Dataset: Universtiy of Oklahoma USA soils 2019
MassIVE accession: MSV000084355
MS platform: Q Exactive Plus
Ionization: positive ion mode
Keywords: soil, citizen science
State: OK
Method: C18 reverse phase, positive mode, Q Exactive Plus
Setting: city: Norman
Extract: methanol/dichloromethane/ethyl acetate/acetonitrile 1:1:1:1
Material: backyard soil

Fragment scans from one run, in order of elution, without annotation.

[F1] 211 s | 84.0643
{"productMz": [60.9584, 57.0706, 56.0502],
 "abundance": [13, 15, 100]}

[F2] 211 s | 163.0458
{"productMz": [163.0457, 140.0297, 139.9821, 138.0343, 122.0194, 116.9663, 98.9559, 84.9601, 80.9455],
 "abundance": [48, 100, 64, 6, 8, 37, 6, 9, 22]}

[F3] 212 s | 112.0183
{"productMz": [98.0077, 89.0023, 88.0235, 88.0047, 86.0186, 82.0697, 77.0133, 70.9422, 68.0081, 67.0548, 61.0402, 56.9655],
 "abundance": [58, 100, 4, 7, 35, 4, 96, 5, 32, 4, 26, 70]}

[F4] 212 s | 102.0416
{"productMz": [88.0236, 79.0184, 70.0132, 56.9655],
 "abundance": [22, 49, 12, 100]}

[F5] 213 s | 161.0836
{"productMz": [161.0822, 138.0343, 137.9871, 133.1016, 126.0263, 120.0236, 114.9711, 113.9640, 105.0705, 88.9530, 84.9601, 78.9503, 60.9583, 56.9654],
 "abundance": [6, 100, 32, 5, 4, 6, 13, 14, 6, 4, 21, 7, 7, 28]}

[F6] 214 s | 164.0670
{"productMz": [141.0247, 140.9819, 140.0299, 139.9822, 123.0404, 118.0350, 100.0247, 84.9603, 82.0141],
 "abundance": [52, 15, 4, 4, 12, 29, 100, 8, 17]}

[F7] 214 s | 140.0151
{"productMz": [116.9726, 116.9655, 114.0892, 80.9455, 74.0970, 56.9655],
 "abundance": [7, 19, 9, 5, 100, 25]}

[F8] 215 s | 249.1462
{"productMz": [249.1455, 246.1769, 238.9552, 220.9440, 207.9861, 202.9623, 200.9470, 191.9416, 184.9699, 184.9526, 182.9361, 174.9853, 140.0393, 136.0128, 93.0690, 88.9075, 84.9602, 78.9649, 56.9656, 52.9605],
 "abundance": [100, 4, 8, 8, 4, 16, 17, 16, 14, 4, 5, 6, 3, 3, 3, 3, 16, 3, 6, 3]}

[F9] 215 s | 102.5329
{"productMz": [88.0236, 79.0184, 70.0132, 56.9655],
 "abundance": [20, 37, 11, 100]}

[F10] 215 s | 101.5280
{"productMz": [88.0236, 79.0184, 70.0131, 56.9655],
 "abundance": [16, 51, 17, 100]}

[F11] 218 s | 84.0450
{"productMz": [84.0449, 60.9583, 56.0502],
 "abundance": [100, 1, 19]}

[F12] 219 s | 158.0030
{"productMz": [148.0185, 130.0080, 125.0026, 120.0235, 106.9922, 97.0080, 78.9976, 56.9655],
 "abundance": [10, 9, 100, 6, 57, 67, 23, 5]}

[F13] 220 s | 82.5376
{"productMz": [71.0298, 56.9654, 55.0549],
 "abundance": [33, 100, 54]}

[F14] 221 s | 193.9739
{"productMz": [135.0441, 107.0494, 58.0658],
 "abundance": [100, 22, 30]}

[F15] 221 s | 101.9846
{"productMz": [88.0236, 79.0184, 70.0131, 56.9655],
 "abundance": [24, 48, 12, 100]}

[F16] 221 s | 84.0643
{"productMz": [56.0502],
 "abundance": [100]}

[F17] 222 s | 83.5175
{"productMz": [76.0519, 56.0503, 55.0551, 53.9512],
 "abundance": [17, 100, 34, 18]}

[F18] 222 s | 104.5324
{"productMz": [97.0079, 90.0199, 81.0148, 72.0094, 60.9584, 60.0814, 58.0659],
 "abundance": [12, 17, 42, 9, 100, 8, 9]}

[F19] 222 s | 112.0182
{"productMz": [98.0076, 89.0023, 86.0185, 77.0133, 68.0080, 61.0404, 56.9655],
 "abundance": [48, 93, 30, 100, 32, 20, 36]}

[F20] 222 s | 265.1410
{"productMz": [265.1407, 233.1143, 232.9341, 223.9285, 214.9243, 178.0966, 177.0885, 149.0570, 84.9598, 65.9029],
 "abundance": [61, 100, 33, 21, 5, 4, 6, 16, 4, 5]}

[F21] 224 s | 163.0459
{"productMz": [163.0458, 140.0298, 139.9821, 138.0337, 122.0195, 116.9663, 105.0337, 98.9558, 84.9602, 80.9455],
 "abundance": [50, 100, 58, 6, 5, 32, 4, 6, 8, 19]}

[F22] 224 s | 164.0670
{"productMz": [141.0250, 140.9819, 123.0405, 118.0351, 117.9662, 102.0916, 100.0247, 82.0143, 56.9655],
 "abundance": [43, 16, 20, 25, 4, 4, 100, 16, 10]}

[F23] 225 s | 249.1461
{"productMz": [249.1458, 238.9551, 202.9617, 200.9458, 191.9411, 184.9682, 177.0542, 155.1765, 96.1257, 84.9601, 56.9655, 55.9349],
 "abundance": [100, 5, 3, 3, 8, 5, 4, 2, 2, 11, 3, 3]}

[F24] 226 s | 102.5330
{"productMz": [88.0235, 79.0184, 70.0131, 56.9655],
 "abundance": [22, 33, 9, 100]}

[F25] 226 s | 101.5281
{"productMz": [88.0236, 79.0183, 70.0131, 56.9655],
 "abundance": [17, 52, 17, 100]}

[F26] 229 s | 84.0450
{"productMz": [84.0449, 56.0502],
 "abundance": [100, 23]}

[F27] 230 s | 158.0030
{"productMz": [148.0184, 130.0079, 125.0026, 120.0239, 106.9922, 97.0079, 78.9976, 56.9655],
 "abundance": [9, 8, 100, 6, 57, 65, 25, 5]}

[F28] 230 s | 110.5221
{"productMz": [97.0099, 96.0096, 90.9481, 88.0235, 88.0047, 87.0045, 79.0183, 77.9992, 72.9376, 60.0451, 56.9655],
 "abundance": [23, 11, 4, 20, 33, 100, 11, 11, 7, 8, 22]}

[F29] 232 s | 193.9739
{"productMz": [135.0441, 107.0494, 58.0658],
 "abundance": [100, 20, 25]}

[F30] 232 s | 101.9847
{"productMz": [88.0235, 79.0184, 70.0131, 56.9655],
 "abundance": [25, 49, 12, 100]}

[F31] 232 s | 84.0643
{"productMz": [56.0502],
 "abundance": [100]}

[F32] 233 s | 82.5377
{"productMz": [80.0582, 71.0296, 56.9654, 55.0550],
 "abundance": [19, 100, 83, 19]}

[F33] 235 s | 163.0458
{"productMz": [163.0457, 140.0297, 139.9821, 138.0344, 122.0192, 116.9663, 84.9600, 80.9455, 70.0223],
 "abundance": [46, 100, 49, 7, 6, 28, 7, 19, 5]}

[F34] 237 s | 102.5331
{"productMz": [88.0236, 79.0184, 70.0131, 56.9655],
 "abundance": [21, 37, 12, 100]}

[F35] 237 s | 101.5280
{"productMz": [88.0235, 79.0183, 70.0131, 56.9655],
 "abundance": [17, 52, 16, 100]}

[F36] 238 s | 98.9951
{"productMz": [81.0450, 79.0550, 72.0450, 71.0499, 56.9655],
 "abundance": [9, 6, 5, 10, 100]}

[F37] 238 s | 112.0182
{"productMz": [98.0077, 95.0241, 89.0024, 87.1035, 86.0186, 77.0133, 68.0081, 61.0404, 60.0207, 56.9656, 55.0737],
 "abundance": [41, 5, 88, 4, 36, 100, 24, 20, 4, 50, 5]}

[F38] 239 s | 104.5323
{"productMz": [97.0080, 90.0199, 81.0148, 72.0095, 60.9583, 60.0815, 58.0658],
 "abundance": [9, 17, 42, 8, 100, 7, 7]}

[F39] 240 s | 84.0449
{"productMz": [84.0449, 56.0502],
 "abundance": [100, 21]}

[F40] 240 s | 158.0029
{"productMz": [148.0184, 130.0079, 125.0026, 120.0237, 106.9922, 97.0079, 78.9976, 56.9655],
 "abundance": [12, 11, 100, 6, 56, 68, 24, 5]}
